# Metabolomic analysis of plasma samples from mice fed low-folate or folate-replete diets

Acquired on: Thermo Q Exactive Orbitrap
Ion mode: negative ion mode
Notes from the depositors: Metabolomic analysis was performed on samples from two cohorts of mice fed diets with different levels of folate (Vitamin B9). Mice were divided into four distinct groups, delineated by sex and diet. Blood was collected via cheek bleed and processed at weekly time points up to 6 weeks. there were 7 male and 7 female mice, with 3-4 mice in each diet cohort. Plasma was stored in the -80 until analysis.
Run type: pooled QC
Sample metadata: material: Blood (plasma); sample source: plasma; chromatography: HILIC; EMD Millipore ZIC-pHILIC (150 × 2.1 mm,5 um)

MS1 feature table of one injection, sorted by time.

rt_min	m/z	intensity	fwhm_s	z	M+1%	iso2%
9.98	175.086	4.8e4	9	-	-	-
9.98	230.046	4.5e4	12	-	-	-
9.98	267.073	4.4e4	15	-	-	-
9.98	117.056	2.4e4	65	-	-	-
9.98	292.768	2.3e4	59	-	-	-
10.00	130.051	1.8e5	11	-	-	-
10.00	302.035	1.1e5	13	-	-	-
10.00	370.036	3.7e4	11	-	-	-
10.00	516.205	3.0e4	14	-	-	-
10.00	296.018	2.5e4	12	-	-	-
10.00	218.068	2.3e4	13	-	-	-
10.00	182.059	2.3e4	11	-	-	-
10.02	283.105	1.0e5	11	-	-	-
10.02	141.056	2.6e4	77	-	-	-
10.02	311.169	2.4e4	14	-	-	-
10.04	300.050	1.0e5	12	-	-	-
10.04	187.025	3.4e4	11	-	-	-
10.04	186.041	3.1e4	12	-	-	-
10.04	172.993	3.0e4	64	-	-	-
10.06	182.044	1.1e5	11	-	-	-
10.06	334.119	3.8e4	6	-	-	-
10.06	275.936	3.1e4	76	-	-	-
10.06	155.035	2.6e4	19	-	-	-
10.06	246.017	2.4e4	15	-	-	-
10.08	119.017	8.1e4	11	-	-	-
10.08	222.037	3.3e4	8	-	-	-
10.08	269.104	2.3e4	7	-	-	-
10.10	136.038	1.5e5	12	-	-	-
10.10	92.048	1.5e5	10	-	-	-
10.10	142.051	9.9e4	15	-	-	-
10.10	154.013	9.5e4	11	-	-	-
10.10	199.016	8.3e4	10	-	-	-
10.10	115.004	6.5e4	18	-	-	-
10.10	133.028	5.2e4	10	-	-	-
10.10	466.961	5.1e4	8	-	-	-
10.10	136.044	4.9e4	10	-	-	-
10.10	194.005	3.4e4	7	-	-	-
10.10	297.071	3.4e4	7	-	-	-
10.10	174.997	3.4e4	7	-	-	-
10.10	311.007	3.2e4	10	-	-	-
10.10	410.974	3.1e4	6	-	-	-
10.10	162.049	2.4e4	21	-	-	-
10.12	159.023	2.4e5	10	-	-	-
10.12	388.984	1.3e5	11	1	24	-
10.12	383.974	6.9e4	8	-	-	-
10.12	139.045	5.1e4	13	-	-	-
10.12	119.030	4.0e4	12	-	-	-
10.12	264.987	3.2e4	10	-	-	-
10.12	92.022	3.0e4	27	-	-	-
10.12	94.993	2.9e4	36	-	-	-
10.12	305.996	2.7e4	12	-	-	-
10.12	213.187	2.5e4	73	-	-	-
10.12	177.021	2.3e4	6	-	-	-
10.12	277.057	2.3e4	13	-	-	-
10.14	136.992	5.8e4	67	-	-	-
10.14	624.148	2.3e4	16	-	-	-
10.16	326.962	1.0e5	10	-	-	-
10.16	192.989	5.2e4	13	-	-	-
10.16	404.939	3.4e4	8	-	-	-
10.16	479.158	2.9e4	10	-	-	-
10.16	120.997	2.2e4	47	-	-	-
10.18	229.012	1.6e5	11	-	-	-
10.18	212.963	4.5e4	10	-	-	-
10.18	156.031	3.6e4	24	-	-	-
10.18	102.957	3.0e4	10	-	-	-
10.20	78.959	7.5e4	7	-	-	-
10.20	248.984	7.5e4	11	-	-	-
10.20	410.896	5.9e4	11	1	29	-
10.20	254.035	4.1e4	8	-	-	-
10.20	489.068	2.9e4	21	-	-	-
10.22	205.833	2.1e5	144	-	-	-
10.22	237.929	1.5e5	11	1	25	-
10.22	218.919	1.1e5	10	-	-	-
10.22	392.885	1.1e5	11	1	19	-
10.22	374.875	1.1e5	11	1	19	-
10.22	238.927	9.9e4	8	-	-	-
10.22	332.918	8.7e4	11	-	-	-
10.22	297.896	8.0e4	10	-	-	-
10.22	265.148	6.5e4	66	-	-	-
10.22	140.942	6.2e4	10	-	-	-
10.22	298.894	5.9e4	10	-	-	-
10.22	292.062	4.9e4	16	-	-	-
10.22	205.072	4.3e4	45	-	-	-
10.22	371.869	4.0e4	41	-	-	-
10.22	412.075	3.5e4	43	-	-	-
10.22	160.949	3.2e4	11	-	-	-
10.22	142.950	3.2e4	10	-	-	-
10.22	470.862	3.1e4	10	-	-	-
10.22	279.164	2.8e4	39	-	-	-
10.22	340.904	2.7e4	8	-	-	-
10.22	488.873	2.7e4	8	-	-	-
10.22	423.092	2.7e4	7	-	-	-
10.22	199.955	2.7e4	87	-	-	-
10.22	198.945	2.5e4	7	-	-	-
10.22	419.012	2.3e4	20	-	-	-
10.22	136.041	2.2e4	154	-	-	-
10.24	268.087	5.1e4	11	-	-	-
10.24	208.922	5.0e4	11	-	-	-
10.24	220.927	3.5e4	10	-	-	-
10.24	325.185	3.0e4	56	-	-	-
10.24	258.912	2.9e4	6	-	-	-
10.24	154.999	2.4e4	11	-	-	-
10.26	164.057	1.2e5	16	-	-	-
10.26	411.091	7.2e4	44	-	-	-
10.26	254.941	3.6e4	8	-	-	-
10.26	157.015	2.8e4	23	-	-	-
10.28	180.935	3.7e4	12	-	-	-
10.28	137.036	3.3e4	74	-	-	-
10.28	221.067	2.4e4	35	-	-	-
10.28	233.844	2.3e4	28	-	-	-
10.30	370.870	1.5e5	35	-	-	-
10.30	467.142	8.3e4	33	1	23	-
10.30	294.889	7.9e4	38	-	-	-
10.30	256.095	4.6e4	8	-	-	-
10.30	272.884	4.6e4	133	-	-	-
10.30	190.019	4.0e4	24	-	-	-
10.30	94.977	3.6e4	32	-	-	-
10.30	343.065	3.0e4	22	-	-	-
10.30	390.951	2.9e4	33	-	-	-
10.30	372.867	2.7e4	29	-	-	-
10.30	155.083	2.3e4	35	-	-	-
10.32	233.925	2.5e5	42	-	-	-
10.32	156.944	2.0e5	53	-	-	-
10.32	296.087	1.9e5	11	-	-	-
10.32	234.922	1.6e5	43	-	-	-
10.32	293.892	1.2e5	39	-	-	-
10.32	203.068	1.1e5	12	-	-	-
10.32	112.041	9.3e4	19	-	-	-
10.32	122.025	5.7e4	14	-	-	-
10.32	318.069	4.9e4	10	-	-	-
10.32	136.937	3.7e4	42	-	-	-
10.32	430.836	3.1e4	28	-	-	-
10.32	141.067	3.0e4	31	-	-	-
10.34	166.015	7.9e4	12	-	-	-
10.34	210.029	7.8e4	10	-	-	-
10.34	232.011	6.9e4	10	-	-	-
10.34	352.859	2.7e4	37	-	-	-
10.34	360.889	2.4e4	35	-	-	-
10.36	193.036	1.3e5	13	-	-	-
10.36	185.057	8.3e4	11	-	-	-
10.36	357.105	4.8e4	12	-	-	-
10.38	198.955	1.9e5	169	-	-	-
10.38	303.132	1.8e5	10	1	12	-
10.38	206.047	8.6e4	78	-	-	-
10.38	311.902	7.9e4	37	-	-	-
10.38	246.930	5.3e4	35	-	-	-
10.38	140.966	4.8e4	56	-	-	-
10.38	312.012	4.5e4	49	-	-	-
10.38	225.050	3.6e4	11	-	-	-
10.38	172.951	3.3e4	31	-	-	-
10.40	175.025	2.0e5	11	-	-	-
10.40	222.008	7.2e4	12	-	-	-
10.40	251.004	6.9e4	10	-	-	-
10.40	259.921	5.7e4	76	-	-	-
10.40	244.906	5.2e4	49	-	-	-
10.40	312.900	5.2e4	42	-	-	-
10.40	216.922	3.0e4	44	-	-	-
10.40	328.982	2.9e4	11	-	-	-
10.40	440.873	2.9e4	60	-	-	-
10.40	243.099	2.9e4	10	-	-	-
10.42	358.881	1.2e5	49	1	25	19
10.42	204.914	9.3e4	51	-	-	-
10.42	184.968	3.1e4	32	-	-	-
10.42	175.955	2.9e4	20	-	-	-
10.42	299.914	2.9e4	47	-	-	-
10.42	296.039	2.4e4	13	-	-	-
10.42	164.984	2.3e4	10	-	-	-
10.44	162.961	1.8e5	50	-	-	-
10.44	298.914	1.3e5	56	-	-	-
10.44	134.973	1.3e5	51	-	-	-
10.44	276.932	1.1e5	81	-	-	-
10.44	420.856	4.5e4	34	-	-	-
10.44	310.879	3.8e4	28	-	-	-
10.44	94.984	3.7e4	20	-	-	-
10.46	122.968	1.2e5	56	-	-	-
10.46	313.932	8.0e4	29	-	-	-
10.46	380.864	5.2e4	46	-	-	-
10.46	398.874	3.7e4	36	-	-	-
10.46	436.859	3.7e4	47	-	-	-
10.46	262.908	3.6e4	32	-	-	-
10.46	172.930	3.1e4	35	-	-	-
10.46	398.973	2.8e4	13	-	-	-
10.46	274.881	2.8e4	79	-	-	-
10.46	277.932	2.8e4	47	-	-	-
10.48	280.904	8.6e4	53	-	-	-
10.48	320.896	7.4e4	49	-	-	-
10.48	260.024	5.4e4	13	-	-	-
10.48	168.991	2.5e4	11	-	-	-
10.50	220.937	6.3e4	79	-	-	-
10.50	74.994	4.4e4	67	-	-	-
10.50	357.885	3.8e4	42	-	-	-
10.50	254.907	3.6e4	25	-	-	-
10.50	274.003	3.3e4	28	-	-	-
10.50	176.930	3.0e4	50	-	-	-
10.50	152.972	2.6e4	51	-	-	-
10.50	282.253	2.5e4	31	-	-	-
10.52	188.940	1.3e5	50	-	-	-
10.52	180.959	7.5e4	49	-	-	-
10.52	140.979	7.4e4	51	-	-	-
10.52	179.057	7.1e4	12	-	-	-
10.52	406.903	6.8e4	79	-	-	-
10.52	468.960	5.5e4	13	-	-	-
10.52	188.987	3.8e4	24	-	-	-
10.52	297.918	3.4e4	75	-	-	-
10.52	290.030	3.0e4	75	-	-	-
10.52	250.948	2.8e4	48	-	-	-
10.52	250.907	2.7e4	32	-	-	-
10.54	194.940	2.0e5	49	-	-	-
10.54	390.982	2.0e5	16	1	15	-
10.54	111.009	1.7e5	20	-	-	-
10.54	228.932	1.4e5	47	-	-	-
10.54	520.941	9.2e4	13	1	23	-
10.54	156.955	8.6e4	47	-	-	-
10.54	222.916	7.3e4	49	-	-	-
10.54	338.896	4.4e4	53	-	-	-
10.54	458.841	3.9e4	40	-	-	-
10.54	364.986	3.7e4	16	-	-	-
10.54	313.005	3.1e4	19	-	-	-
10.54	172.952	2.7e4	22	-	-	-
10.54	150.939	2.5e4	53	-	-	-
10.56	442.963	1.8e5	16	1	17	-
10.56	253.051	7.5e4	10	-	-	-
10.56	284.975	5.8e4	16	-	-	-
10.56	206.950	5.7e4	38	-	-	-
10.56	460.974	5.6e4	11	-	-	-
10.56	389.986	5.6e4	17	-	-	-
10.56	152.981	3.7e4	17	-	-	-
10.56	231.052	2.9e4	10	-	-	-
10.56	130.999	2.8e4	23	-	-	-
10.56	210.914	2.4e4	43	-	-	-
10.56	235.842	2.4e4	8	-	-	-
10.56	450.949	2.3e4	11	-	-	-
10.58	209.031	2.1e5	18	1	12	-
10.58	307.152	5.3e4	12	-	-	-
10.58	83.014	4.5e4	18	-	-	-
10.58	408.993	4.0e4	17	-	-	-
10.58	195.940	2.7e4	45	-	-	-
10.58	382.996	2.4e4	12	-	-	-
10.60	99.009	1.2e5	26	-	-	-
10.60	260.126	1.1e5	12	-	-	-
10.60	298.025	5.6e4	12	-	-	-
10.60	234.933	5.6e4	38	-	-	-
10.60	160.026	2.4e4	23	-	-	-
10.62	233.078	1.4e5	11	1	11	-
10.62	300.992	4.4e4	11	-	-	-
10.62	255.060	3.9e4	8	-	-	-
10.62	380.906	3.0e4	79	-	-	-
10.64	260.999	2.5e5	13	-	-	-
10.64	247.031	2.4e5	12	-	-	-
10.64	243.024	1.2e5	14	-	-	-
10.64	265.006	6.4e4	13	-	-	-
10.64	282.108	5.5e4	12	-	-	-
10.64	124.020	3.2e4	13	-	-	-
10.64	249.027	2.9e4	16	-	-	-
10.64	276.973	2.3e4	10	-	-	-
10.66	269.013	9.6e4	13	-	-	-
10.66	120.013	5.9e4	12	-	-	-
10.66	328.926	5.1e4	46	-	-	-
10.66	279.907	3.0e4	50	-	-	-
10.68	140.012	8.8e4	16	-	-	-
10.68	335.903	6.5e4	76	-	-	-
10.68	262.995	2.8e4	8	-	-	-
10.70	166.997	2.0e5	10	-	-	-
10.70	150.031	1.4e5	13	-	-	-
10.70	105.038	5.5e4	12	-	-	-
10.70	100.041	3.5e4	60	-	-	-
10.70	326.966	3.4e4	11	-	-	-
10.70	242.913	2.9e4	16	-	-	-
10.70	182.971	2.6e4	8	-	-	-
10.70	309.006	2.4e4	7	-	-	-
10.70	224.987	2.3e4	7	-	-	-
10.72	396.958	2.3e5	13	1	17	-
10.72	344.977	1.9e5	13	1	13	-
10.72	206.989	9.6e4	10	-	-	-
10.72	422.954	6.5e4	17	-	-	-
10.72	343.981	4.8e4	14	-	-	-
10.72	272.961	3.6e4	8	-	-	-
10.72	318.980	2.8e4	11	-	-	-
10.74	105.936	1.6e5	232	-	-	-
10.74	274.141	1.3e5	13	1	14	-
10.74	474.935	1.1e5	13	1	23	17
10.74	134.961	5.8e4	44	-	-	-
10.74	138.942	3.0e4	75	-	-	-
10.76	207.831	8.1e4	131	-	-	-
10.76	296.123	7.1e4	10	-	-	-
10.76	260.918	3.9e4	79	-	-	-
10.78	257.925	8.2e4	80	-	-	-
10.78	145.062	4.2e4	14	-	-	-
10.80	260.089	5.3e4	13	-	-	-
10.82	261.029	4.9e4	11	-	-	-
10.82	201.052	3.7e4	10	-	-	-
10.84	229.012	9.6e4	23	-	-	-
10.84	474.844	8.1e4	6	-	-	-
10.84	396.867	7.8e4	10	1	38	-
10.84	259.013	5.6e4	13	-	-	-
10.84	411.091	4.5e4	8	-	-	-
10.84	219.063	3.6e4	7	-	-	-
10.84	294.766	3.4e4	19	-	-	-
10.84	371.869	3.1e4	6	-	-	-
10.84	239.035	2.7e4	25	-	-	-
10.84	233.844	2.5e4	6	-	-	-
10.84	355.089	2.5e4	13	-	-	-
10.86	135.945	1.1e5	12	-	-	-
10.86	236.930	9.0e4	8	-	-	-
10.86	103.004	8.8e4	11	-	-	-
10.86	158.952	5.2e4	8	-	-	-
10.86	294.994	4.8e4	13	-	-	-
10.86	137.941	4.6e4	10	-	-	-
10.86	194.997	4.2e4	13	-	-	-
10.86	450.949	3.3e4	24	-	-	-
10.86	88.988	3.3e4	11	-	-	-
10.86	546.937	2.7e4	5	-	-	-
10.86	296.897	2.6e4	33	-	-	-
10.88	313.891	2.5e5	31	-	-	-
10.88	333.060	2.5e5	8	-	-	-
10.88	314.889	1.5e5	8	-	-	-
10.88	259.023	1.3e5	14	-	-	-
10.88	504.868	7.5e4	10	-	-	-
10.88	136.992	4.8e4	55	-	-	-
10.88	374.988	4.5e4	10	-	-	-
10.88	354.846	3.0e4	30	-	-	-
10.88	398.855	2.5e4	24	-	-	-
10.90	235.914	2.4e5	32	-	-	-
10.90	236.911	1.6e5	32	-	-	-
10.90	254.921	1.3e5	32	-	-	-
10.90	163.025	1.1e5	17	-	-	-
10.90	372.972	9.3e4	19	-	-	-
10.90	283.030	9.0e4	13	-	-	-
10.90	426.891	8.4e4	11	-	-	-
10.90	332.899	7.1e4	7	-	-	-
10.90	265.149	6.3e4	20	-	-	-
10.90	78.957	6.2e4	32	-	-	-
10.90	432.825	4.8e4	10	-	-	-
10.90	296.878	4.0e4	8	-	-	-
10.90	167.002	2.9e4	17	-	-	-
10.90	311.170	2.9e4	11	-	-	-
10.90	279.164	2.5e4	12	-	-	-
10.90	371.976	2.3e4	20	-	-	-
10.92	408.880	2.4e5	10	1	21	15
10.92	253.924	1.7e5	32	1	22	-
10.92	338.888	1.5e5	40	1	21	-
10.92	118.952	1.5e5	42	-	-	-
10.92	361.008	1.4e5	12	-	-	-
10.92	175.947	1.3e5	32	-	-	-
10.92	486.857	8.4e4	12	-	-	-
10.92	468.847	8.1e4	11	-	-	-
10.92	277.034	8.1e4	11	-	-	-
10.92	450.837	7.8e4	25	-	-	-
10.92	356.899	7.6e4	26	-	-	-
10.92	299.016	4.8e4	12	-	-	-
10.92	176.952	4.4e4	33	-	-	-
10.92	360.012	4.0e4	11	-	-	-
10.92	315.880	3.8e4	17	-	-	-
10.92	316.888	3.5e4	42	-	-	-
10.92	438.985	3.5e4	11	-	-	-
10.92	300.904	3.1e4	64	-	-	-
10.92	221.013	2.9e4	13	-	-	-
10.92	412.827	2.8e4	56	-	-	-
10.92	282.034	2.4e4	6	-	-	-
10.94	348.913	1.2e5	12	-	-	-
10.94	374.847	8.5e4	11	-	-	-
10.94	221.061	8.2e4	11	-	-	-
10.94	467.092	5.6e4	10	-	-	-
10.94	416.865	5.6e4	32	-	-	-
10.94	152.928	5.2e4	36	-	-	-
10.94	133.008	5.1e4	13	-	-	-
10.94	564.836	3.9e4	5	-	-	-
10.94	232.903	3.6e4	24	-	-	-
10.94	358.870	3.4e4	24	-	-	-
10.94	340.877	3.3e4	18	-	-	-
10.94	392.857	2.7e4	13	-	-	-
10.94	172.993	2.3e4	14	-	-	-
10.96	198.918	2.0e5	25	-	-	-
10.96	276.896	1.4e5	29	-	-	-
10.96	314.906	1.3e5	19	-	-	-
10.96	296.870	9.5e4	17	-	-	-
10.96	298.878	6.2e4	35	-	-	-
10.96	156.937	4.9e4	27	-	-	-
10.96	458.847	3.5e4	23	-	-	-
10.96	318.878	3.2e4	21	-	-	-
10.96	190.036	2.8e4	18	-	-	-
10.96	454.840	2.7e4	11	-	-	-
10.96	196.895	2.7e4	15	-	-	-
10.96	285.020	2.4e4	8	-	-	-
10.98	334.881	7.9e4	12	-	-	-
10.98	168.991	6.4e4	11	-	-	-
10.98	272.948	5.4e4	11	-	-	-
10.98	158.926	3.9e4	13	-	-	-
10.98	316.877	3.7e4	21	-	-	-
10.98	416.829	3.4e4	14	-	-	-
10.98	138.988	2.5e4	40	-	-	-
10.98	412.871	2.4e4	13	-	-	-
11.00	260.911	1.1e5	45	-	-	-
11.00	136.962	6.0e4	42	-	-	-
11.00	238.985	4.5e4	18	-	-	-
11.00	434.865	4.2e4	14	-	-	-
11.00	394.932	3.5e4	6	-	-	-
11.00	174.944	2.8e4	15	-	-	-
11.00	434.814	2.7e4	13	-	-	-
11.00	144.046	2.7e4	45	-	-	-
